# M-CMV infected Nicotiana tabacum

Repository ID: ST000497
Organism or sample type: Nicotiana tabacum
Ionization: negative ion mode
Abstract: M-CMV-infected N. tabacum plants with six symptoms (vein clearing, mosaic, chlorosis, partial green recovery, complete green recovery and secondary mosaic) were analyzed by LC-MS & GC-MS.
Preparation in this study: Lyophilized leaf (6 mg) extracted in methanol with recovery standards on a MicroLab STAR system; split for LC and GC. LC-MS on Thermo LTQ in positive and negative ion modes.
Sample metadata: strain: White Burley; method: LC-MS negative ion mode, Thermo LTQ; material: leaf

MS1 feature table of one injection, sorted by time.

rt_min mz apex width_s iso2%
5.59 786.5 1.7e3 6 -
5.59 968.8 1.6e3 3 -
5.59 960.6 1.3e3 5 -
5.59 141.0 1.1e3 4 -
5.59 599.7 1.0e3 4 -
5.60 887.4 2.4e3 3 -
5.60 607.6 1.7e3 3 -
5.60 979.5 1.6e3 8 -
5.60 616.6 1.6e3 7 -
5.60 978.6 1.3e3 3 -
5.61 738.6 3.9e3 8 -
5.61 341.6 2.7e3 3 -
5.61 869.8 2.6e3 4 -
5.61 709.1 2.2e3 3 -
5.61 787.7 1.7e3 9 -
5.61 855.9 1.6e3 3 -
5.61 962.4 1.6e3 5 -
5.61 457.2 1.6e3 3 -
5.61 377.4 1.3e3 4 -
5.61 301.5 4.4e3 2 -
5.61 651.8 3.1e3 8 -
5.61 695.6 2.3e3 3 -
5.61 709.9 2.1e3 7 -
5.61 889.8 1.5e3 7 -
5.61 689.7 1.4e3 2 -
5.61 174.1 1.3e3 10 -
5.62 805.6 4.4e3 3 -
5.62 746.7 4.3e3 7 -
5.62 617.6 3.9e3 2 -
5.62 615.5 3.6e3 4 -
5.62 699.6 3.1e3 2 -
5.62 964.5 2.9e3 4 -
5.62 589.5 2.8e3 2 -
5.62 858.5 2.7e3 3 -
5.62 958.8 2.6e3 5 -
5.62 393.2 2.5e3 4 -
5.62 949.5 2.4e3 4 -
5.62 563.7 1.9e3 3 -
5.62 683.7 1.8e3 5 -
5.62 144.3 1.6e3 11 -
